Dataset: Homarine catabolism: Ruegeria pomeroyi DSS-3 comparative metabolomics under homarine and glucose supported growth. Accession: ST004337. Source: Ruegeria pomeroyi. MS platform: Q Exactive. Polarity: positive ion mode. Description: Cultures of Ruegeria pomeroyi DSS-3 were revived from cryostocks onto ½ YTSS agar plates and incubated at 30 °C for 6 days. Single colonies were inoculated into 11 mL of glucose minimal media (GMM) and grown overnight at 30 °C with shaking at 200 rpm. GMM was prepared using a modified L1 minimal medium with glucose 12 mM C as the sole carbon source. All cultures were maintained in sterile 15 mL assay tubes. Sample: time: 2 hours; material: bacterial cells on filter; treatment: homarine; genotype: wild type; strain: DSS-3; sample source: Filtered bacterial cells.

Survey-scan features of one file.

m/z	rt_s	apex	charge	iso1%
259.9635	1444	2.0e4	-	-
155.9819	1445	1.6e5	-	-
125.0447	1445	3.3e4	-	-
109.0653	1445	2.3e4	-	-
150.0663	1445	1.9e4	-	-
229.0724	1446	2.9e4	-	-
144.0657	1446	2.4e4	-	-
125.0963	1446	2.2e4	-	-
144.0430	1446	2.0e4	-	-
143.0928	1447	2.8e4	-	-
158.0315	1447	2.1e4	-	-
331.0110	1448	3.1e4	-	-
283.9540	1448	2.8e4	-	-
202.0857	1448	2.6e4	-	-
219.9833	1448	2.2e4	-	-
311.9663	1448	1.9e4	-	-
88.0593	1448	3.6e4	-	-
157.9795	1448	3.4e4	-	-
102.0135	1448	2.6e4	-	-
99.0675	1448	2.2e4	-	-
96.0813	1448	1.9e4	-	-
152.1183	1448	1.9e4	-	-
203.9935	1449	3.0e4	-	-
226.7527	1449	2.7e4	-	-
91.0423	1449	2.2e4	-	-
159.0765	1449	2.1e4	-	-
111.0395	1450	8.2e4	-	-
216.0954	1450	5.3e4	-	-
244.1909	1450	3.1e4	-	-
139.0504	1450	2.5e4	-	-
193.1338	1450	2.4e4	-	-
94.5474	1450	2.2e4	-	-
302.9985	1450	2.0e4	-	-
146.0299	1450	1.7e4	-	-
279.1592	1451	3.5e4	-	-
234.1337	1451	2.6e4	-	-
212.9385	1451	2.5e4	-	-
236.9533	1451	1.8e4	-	-
112.0562	1452	4.1e4	-	-
259.0086	1453	3.9e4	-	-
252.0456	1453	2.5e4	-	-
403.9377	1453	1.9e4	-	-
313.0004	1454	8.4e4	-	-
95.0444	1454	5.6e4	-	-
238.0351	1454	4.2e4	-	-
111.0809	1454	3.3e4	-	-
188.1282	1454	3.1e4	-	-
120.0559	1454	3.1e4	-	-
86.0738	1454	2.9e4	-	-
259.1476	1454	2.7e4	-	-
146.0812	1454	2.5e4	-	-
142.0863	1454	2.4e4	-	-
60.0816	1454	1.9e4	-	-
102.0748	1455	7.9e4	-	-
240.9984	1455	5.2e4	-	-
247.9834	1455	3.9e4	-	-
83.0153	1455	3.3e4	-	-
173.0009	1455	3.2e4	-	-
163.0754	1455	2.0e4	-	-
158.0150	1456	5.5e4	-	-
154.0613	1456	3.0e4	-	-
157.0860	1456	2.8e4	-	-
129.1217	1456	2.6e4	-	-
76.0650	1456	2.1e4	-	-
138.0856	1456	1.8e4	-	-
102.0224	1457	9.6e4	-	-
244.9347	1457	3.0e4	-	-
169.1224	1457	2.8e4	-	-
126.0415	1457	2.5e4	-	-
73.5325	1457	2.4e4	-	-
154.0863	1457	2.0e4	-	-
150.0664	1457	1.8e4	-	-
130.0613	1458	1.1e5	-	-
233.9805	1458	2.4e4	-	-
196.9745	1458	2.0e4	-	-
175.9900	1458	1.9e4	-	-
127.0754	1459	3.2e4	-	-
125.0963	1459	2.5e4	-	-
171.1380	1459	2.3e4	-	-
222.1127	1459	2.3e4	-	-
183.1018	1459	2.1e4	-	-
135.0668	1459	1.8e4	-	-
130.9331	1460	5.2e4	-	-
215.0190	1460	4.0e4	-	-
130.0501	1460	3.6e4	-	-
179.9970	1460	2.6e4	-	-
272.1427	1460	2.6e4	-	-
136.0456	1460	2.4e4	-	-
344.9556	1460	2.4e4	-	-
187.0565	1460	2.4e4	-	-
236.9532	1460	2.2e4	-	-
158.1541	1460	2.1e4	-	-
186.9610	1460	2.1e4	-	-
225.2074	1460	1.9e4	-	-
204.1240	1460	1.9e4	-	-
123.8954	1460	1.8e4	-	-
194.0847	1461	7.2e4	-	-
123.0668	1461	2.2e4	-	-
152.1282	1461	1.9e4	-	-
171.9595	1462	7.3e4	-	-
136.0758	1462	3.6e4	-	-
172.1082	1462	2.8e4	-	-
165.0637	1462	2.6e4	-	-
148.0870	1462	2.1e4	-	-
211.9522	1462	1.9e4	-	-
159.0765	1463	3.1e4	-	-
197.1035	1463	2.8e4	-	-
121.0764	1463	2.3e4	-	-
142.0545	1464	7.1e4	-	-
84.0120	1464	3.7e4	-	-
185.1035	1464	2.9e4	-	-
162.0874	1464	2.0e4	-	-
222.0575	1465	5.1e4	-	-
107.0608	1465	3.1e4	-	-
102.0684	1465	2.3e4	-	-
153.0660	1465	1.9e4	-	-
171.0879	1465	1.8e4	-	-
76.0764	1466	9.1e4	-	-
166.0710	1466	4.1e4	-	-
172.1162	1466	2.4e4	-	-
61.0292	1466	2.2e4	-	-
140.0670	1467	3.6e4	-	-
183.0878	1467	2.6e4	-	-
198.1855	1467	2.5e4	-	-
173.0810	1467	2.2e4	-	-
155.9944	1467	2.1e4	-	-
260.9122	1468	4.1e4	-	-
187.9782	1468	3.1e4	-	-
150.0664	1468	2.5e4	-	-
128.1072	1468	1.8e4	-	-
100.0762	1469	1.9e5	-	-
195.0654	1469	4.4e4	-	-
145.9345	1469	2.5e4	-	-
98.0799	1469	2.4e4	-	-
120.0560	1469	2.3e4	-	-
89.0352	1469	1.8e4	-	-
140.9974	1469	3.9e4	-	-
160.0229	1469	3.1e4	-	-
197.1035	1469	2.8e4	-	-
238.9883	1469	2.7e4	-	-
142.0040	1469	2.6e4	-	-
190.9566	1469	2.3e4	-	-
123.0807	1470	3.4e4	-	-
152.0361	1470	2.9e4	-	-
167.0470	1470	2.8e4	-	-
311.9659	1470	2.7e4	-	-
169.1224	1470	2.7e4	-	-
114.5587	1470	2.6e4	-	-
244.9345	1470	2.2e4	-	-
156.1020	1471	1.8e4	-	-
200.0343	1472	4.2e4	-	-
139.0615	1472	3.5e4	-	-
89.0797	1472	2.8e4	-	-
240.1427	1472	2.7e4	-	-
108.0449	1472	2.7e4	-	-
143.0553	1472	2.7e4	-	-
150.0268	1472	2.6e4	-	-
144.1385	1472	2.3e4	-	-
158.1290	1472	2.2e4	-	-
137.0503	1473	9.1e4	-	-
183.1017	1473	3.5e4	-	-
86.0734	1473	3.1e4	-	-
163.0754	1473	3.0e4	-	-
125.0448	1473	2.9e4	-	-
86.0845	1474	1.9e5	-	-
144.1133	1474	9.3e4	-	-
62.0494	1474	8.1e4	-	-
114.1030	1474	3.5e4	-	-
325.9601	1474	2.8e4	-	-
123.8496	1474	2.2e4	-	-
244.1909	1474	1.9e4	-	-
127.0749	1475	3.1e4	-	-
107.0860	1475	1.7e4	-	-
208.0397	1475	1.7e4	-	-
120.0328	1476	4.5e4	-	-
172.9585	1476	3.9e4	-	-
160.0126	1476	1.9e4	-	-
115.0699	1477	2.2e4	-	-
158.0813	1477	2.0e4	-	-
198.0552	1478	1.7e5	-	-
184.0752	1478	1.5e5	-	-
200.0882	1478	1.4e5	-	-
184.0569	1478	7.4e4	-	-
175.0391	1478	5.6e4	-	-
267.9766	1478	3.3e4	-	-
112.0397	1478	2.7e4	-	-
186.1126	1478	2.1e4	-	-
179.0608	1479	8.8e4	-	-
165.0511	1479	4.0e4	-	-
114.0747	1479	3.6e4	-	-
119.0361	1479	3.4e4	-	-
137.9808	1479	2.4e4	-	-
173.0011	1479	2.2e4	-	-
134.0126	1480	8.7e4	-	-
144.1132	1480	8.1e4	-	-
185.0235	1480	5.5e4	-	-
239.9644	1480	5.4e4	-	-
61.0495	1480	3.4e4	-	-
165.0637	1480	2.8e4	-	-
116.0903	1480	2.6e4	-	-
113.0601	1480	2.4e4	-	-
146.0812	1480	2.4e4	-	-
120.0790	1480	2.4e4	-	-
181.1222	1480	2.0e4	-	-
173.9926	1481	9.2e4	-	-
144.0656	1481	3.9e4	-	-
61.0292	1481	3.3e4	-	-
155.0704	1481	2.8e4	-	-
185.1034	1481	2.7e4	-	-
122.9701	1481	2.5e4	-	-
283.9542	1481	2.5e4	-	-
120.0559	1481	2.4e4	-	-
128.1072	1481	2.3e4	-	-
192.1243	1481	1.8e4	-	-
108.0580	1481	1.7e4	-	-
140.0170	1482	5.0e4	-	-
252.0457	1482	3.7e4	-	-
77.0394	1482	3.5e4	-	-
101.9847	1482	3.3e4	-	-
226.7490	1482	3.1e4	-	-
202.0674	1482	2.7e4	-	-
98.9952	1482	2.6e4	-	-
121.0763	1482	2.3e4	-	-
142.0040	1482	2.3e4	-	-
236.8973	1482	1.9e4	-	-
229.0724	1482	2.7e4	-	-
123.1001	1482	2.6e4	-	-
195.1234	1482	2.0e4	-	-
179.0105	1483	5.2e4	-	-
143.9970	1483	3.9e4	-	-
195.0878	1483	3.0e4	-	-
202.0857	1483	2.8e4	-	-
226.1803	1483	2.5e4	-	-
132.1022	1483	2.2e4	-	-
135.0667	1483	1.7e4	-	-
82.0270	1484	4.5e4	-	-
174.0011	1484	3.3e4	-	-
115.0758	1484	3.1e4	-	-
123.1172	1484	2.7e4	-	-
129.0912	1484	2.4e4	-	-
124.0041	1485	5.2e4	-	-
170.1177	1485	3.8e4	-	-
159.0078	1485	3.6e4	-	-
120.0448	1485	3.2e4	-	-
86.0736	1485	3.1e4	-	-
177.1135	1485	2.7e4	-	-
71.0499	1485	1.9e4	-	-
84.0451	1486	1.4e5	-	-
171.0877	1486	4.0e4	-	-
143.0303	1486	3.9e4	-	-
152.0361	1486	2.8e4	-	-
272.1428	1486	2.8e4	-	-
109.0652	1486	2.6e4	-	-
149.0560	1486	1.9e4	-	-
96.9578	1487	1.0e5	-	-
136.9500	1487	4.4e4	-	-
91.5430	1487	4.0e4	-	-
212.9383	1487	2.8e4	-	-
104.9082	1487	2.6e4	-	-
123.8957	1487	2.1e4	-	-
134.0715	1487	2.1e4	-	-
98.0970	1487	1.6e4	-	-
132.9660	1488	4.6e4	-	-
392.2877	1488	2.4e4	-	-
204.1239	1488	2.3e4	-	-
94.5461	1489	4.7e4	-	-
241.1548	1489	4.2e4	-	-
162.0874	1489	3.2e4	-	-
167.1068	1489	3.1e4	-	-
112.0397	1489	2.7e4	-	-
157.1225	1489	2.5e4	-	-
234.1338	1489	2.5e4	-	-
157.9794	1489	2.5e4	-	-
178.9628	1489	2.0e4	-	-
218.9842	1489	1.6e4	-	-
244.9348	1490	3.1e4	-	-
137.0711	1490	2.7e4	-	-
172.0968	1490	2.6e4	-	-
155.0703	1490	2.5e4	-	-
119.0399	1491	1.5e5	-	-
216.0955	1491	5.5e4	-	-
159.0765	1491	2.8e4	-	-
283.9542	1492	3.0e4	-	-
122.5475	1492	2.3e4	-	-
185.1173	1492	2.0e4	-	-
61.0292	1492	2.0e4	-	-
196.0170	1492	1.7e4	-	-
213.0986	1493	6.8e4	-	-
136.0456	1493	2.4e4	-	-
187.0565	1494	3.5e4	-	-
279.1592	1494	3.3e4	-	-
127.0485	1494	3.1e4	-	-
327.9438	1494	2.8e4	-	-
155.0816	1494	2.8e4	-	-
167.0678	1494	2.7e4	-	-
200.0343	1494	2.6e4	-	-
78.9564	1494	2.5e4	-	-
123.0749	1494	2.0e4	-	-
198.1489	1494	2.0e4	-	-
152.1283	1494	1.9e4	-	-
161.0592	1495	5.4e4	-	-
138.0915	1495	5.3e4	-	-
165.0638	1495	3.1e4	-	-
203.9934	1495	3.0e4	-	-
162.9292	1496	9.5e4	-	-
138.0343	1496	4.1e4	-	-
176.0255	1496	3.4e4	-	-
239.0214	1496	2.9e4	-	-
169.1086	1498	1.9e5	-	-
181.1085	1498	1.7e5	-	-
171.1241	1498	1.6e5	-	-
166.0977	1498	1.6e5	-	-
163.0979	1498	1.3e5	-	-
